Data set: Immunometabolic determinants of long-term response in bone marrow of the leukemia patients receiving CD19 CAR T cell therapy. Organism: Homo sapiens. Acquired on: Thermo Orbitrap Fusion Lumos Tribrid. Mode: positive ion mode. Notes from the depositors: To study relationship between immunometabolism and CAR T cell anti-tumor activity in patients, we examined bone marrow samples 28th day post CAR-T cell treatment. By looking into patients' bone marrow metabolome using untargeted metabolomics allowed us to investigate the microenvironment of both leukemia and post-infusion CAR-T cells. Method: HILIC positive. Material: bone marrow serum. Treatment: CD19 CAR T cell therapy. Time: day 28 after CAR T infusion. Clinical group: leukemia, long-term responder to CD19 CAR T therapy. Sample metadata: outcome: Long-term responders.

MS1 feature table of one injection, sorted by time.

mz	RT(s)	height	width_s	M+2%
162.055	215	2.9e5	15	-
177.066	215	2.2e5	25	-
119.086	215	1.9e5	44	-
86.060	216	1.3e6	16	-
283.104	216	4.6e5	15	-
108.081	216	1.6e5	30	-
114.066	217	8.3e5	6	-
207.124	217	2.1e5	39	-
178.289	217	9.6e5	2	-
262.144	217	6.1e5	42	-
264.146	217	3.4e5	36	-
177.091	217	2.7e5	39	-
452.395	217	1.7e5	23	-
134.096	217	1.7e5	38	-
548.371	217	1.6e5	31	-
403.136	217	1.6e5	42	-
222.149	217	1.6e5	41	-
146.980	218	7.3e5	53	-
211.993	218	3.4e5	32	-
139.050	218	1.8e5	19	-
214.987	218	1.7e5	60	-
264.181	218	1.6e5	9	-
238.144	219	9.9e5	141	-
279.142	219	4.7e5	41	-
478.329	219	3.3e5	11	-
547.358	219	2.4e5	53	-
581.239	219	2.0e5	37	-
74.006	219	2.0e5	38	-
125.090	219	1.8e5	49	-
463.205	219	1.5e5	15	-
171.149	220	5.5e5	67	-
168.983	220	2.4e5	38	-
294.206	220	1.7e5	40	-
99.055	221	4.5e5	31	-
271.014	221	3.4e5	14	-
162.066	221	6.0e5	25	-
81.070	221	1.7e5	26	-
678.507	223	2.3e5	11	-
281.139	223	2.1e5	37	-
270.103	224	4.2e5	39	-
250.025	224	2.7e5	38	-
301.090	224	1.9e5	27	-
214.144	224	1.8e5	49	-
232.998	224	2.5e5	61	-
537.191	224	2.1e5	27	-
234.149	224	2.0e5	62	-
272.150	224	1.8e5	52	-
311.186	224	1.7e5	13	-
163.148	224	1.6e5	15	-
280.154	225	3.8e5	46	-
135.044	225	2.6e5	13	-
381.171	225	2.0e5	34	-
290.160	225	1.5e5	22	-
126.136	225	4.8e5	37	-
180.102	225	1.6e5	35	-
136.062	226	3.6e5	20	-
230.004	226	1.6e5	26	-
280.137	227	5.7e5	46	-
350.158	227	3.9e5	40	-
149.096	227	1.6e6	47	-
266.139	227	1.3e6	51	-
137.071	227	7.4e5	33	-
246.207	227	3.3e5	13	-
338.158	227	3.2e5	38	-
579.257	227	2.5e5	16	-
396.347	227	1.6e5	13	-
150.112	227	1.6e5	30	-
228.020	228	5.7e5	41	-
210.009	228	2.6e5	35	-
606.286	228	2.5e5	21	-
680.480	228	1.8e5	47	-
535.177	228	1.7e5	6	-
129.066	228	7.1e5	12	-
496.297	228	3.6e5	66	-
397.963	228	1.9e5	36	-
172.133	229	2.5e5	7	-
86.060	229	1.6e6	11	-
114.091	229	1.2e6	17	-
226.180	229	1.1e6	37	-
257.113	229	1.0e6	21	-
285.095	229	9.6e5	49	-
276.196	229	2.3e5	11	-
107.086	229	2.2e5	7	-
338.342	229	2.1e5	5	-
173.133	229	2.0e5	31	-
315.134	229	1.8e5	39	-
229.004	230	1.2e6	42	-
125.071	230	8.2e5	7	-
578.254	230	6.5e5	28	-
253.021	230	5.3e5	44	-
99.055	230	5.2e5	15	-
91.054	230	4.5e5	13	-
264.174	230	3.4e5	50	-
496.374	230	2.3e5	4	-
208.999	230	1.8e5	44	-
344.279	230	1.5e5	15	-
115.069	230	1.0e6	3	-
469.312	230	1.7e5	15	-
264.176	231	4.1e5	37	-
496.383	231	3.2e5	33	-
398.327	231	1.6e5	7	-
150.099	232	2.1e5	19	-
716.522	232	1.8e5	9	-
210.160	232	1.8e5	22	-
219.174	232	1.7e5	35	-
123.117	232	1.7e5	35	-
121.065	232	4.2e5	45	-
129.066	233	8.0e5	5	-
481.348	233	1.8e5	5	-
307.140	234	8.4e5	29	-
265.156	234	2.3e5	3	-
102.091	234	3.5e5	38	-
186.995	234	2.4e5	8	-
534.257	234	2.2e5	12	-
261.131	234	1.8e5	11	-
115.063	236	1.3e6	3	-
213.113	236	2.0e5	51	-
258.117	236	1.7e5	18	-
114.059	237	2.3e5	3	-
202.175	238	1.6e5	18	-
511.359	238	2.1e5	24	-
158.118	240	2.0e5	18	-
704.578	240	2.3e5	14	-
114.053	240	1.9e5	14	-
86.060	241	1.6e6	12	-
166.072	242	1.7e5	17	-
178.287	243	8.6e5	5	-
86.071	243	4.0e5	22	-
114.091	243	3.9e5	4	-
499.385	243	3.2e5	21	-
550.629	244	1.8e5	13	-
227.184	244	1.6e5	8	-
267.207	244	1.5e5	6	-
610.402	245	3.1e5	23	-
478.328	245	2.6e5	6	-
483.328	245	1.8e5	29	-
114.080	245	4.0e5	9	-
268.998	245	1.8e5	6	-
246.206	245	1.7e5	9	-
319.284	245	1.6e5	29	-
139.123	246	8.3e5	33	-
213.991	246	5.6e5	25	-
635.414	246	2.0e5	22	-
291.045	247	4.0e5	21	-
113.899	247	3.2e5	15	-
181.053	247	2.7e5	22	-
115.073	247	1.9e5	19	-
196.126	247	1.5e5	6	-
114.057	248	5.7e5	11	-
114.055	248	3.7e5	15	-
219.013	248	1.8e5	18	-
227.138	248	1.8e5	9	-
152.022	248	1.6e5	14	-
283.026	249	4.7e5	26	-
114.091	249	3.9e5	5	-
83.060	249	1.8e6	5	-
114.085	250	2.1e5	15	-
118.123	250	1.9e5	22	-
391.198	250	1.7e5	6	-
224.176	250	1.6e5	17	-
217.014	251	3.1e5	8	-
115.074	251	1.7e5	21	-
452.394	251	1.6e5	6	-
116.066	251	2.7e5	22	-
130.061	251	1.7e5	11	-
210.160	251	1.7e5	5	-
178.287	252	1.0e6	5	-
114.234	252	3.5e5	18	-
633.399	252	1.6e5	20	-
124.087	253	1.6e6	6	-
399.162	253	3.3e5	17	-
481.348	253	1.7e5	13	-
113.035	253	2.6e5	17	-
115.386	253	2.2e5	20	-
112.769	253	2.0e5	21	-
186.995	253	1.7e5	6	-
512.309	253	1.6e5	14	-
108.056	254	5.3e5	28	-
319.285	254	2.1e5	4	-
178.289	254	1.1e6	2	-
327.050	254	6.4e5	20	-
249.107	254	3.4e5	18	-
289.047	255	7.2e5	22	-
235.973	256	4.7e5	24	-
609.398	257	8.7e5	25	-
228.122	257	7.9e5	18	-
637.430	257	3.2e5	20	-
709.324	258	2.4e5	26	-
114.080	259	3.2e5	13	-
196.126	259	1.6e5	8	-
154.061	260	7.9e5	15	-
371.168	260	1.8e5	9	-
214.253	260	1.6e5	8	-
112.051	261	1.0e6	10	-
108.056	261	6.7e5	6	-
264.176	261	2.6e5	6	-
307.140	261	1.7e5	5	-
97.076	262	8.0e5	29	-
129.066	263	1.2e6	9	-
114.091	263	1.0e6	4	-
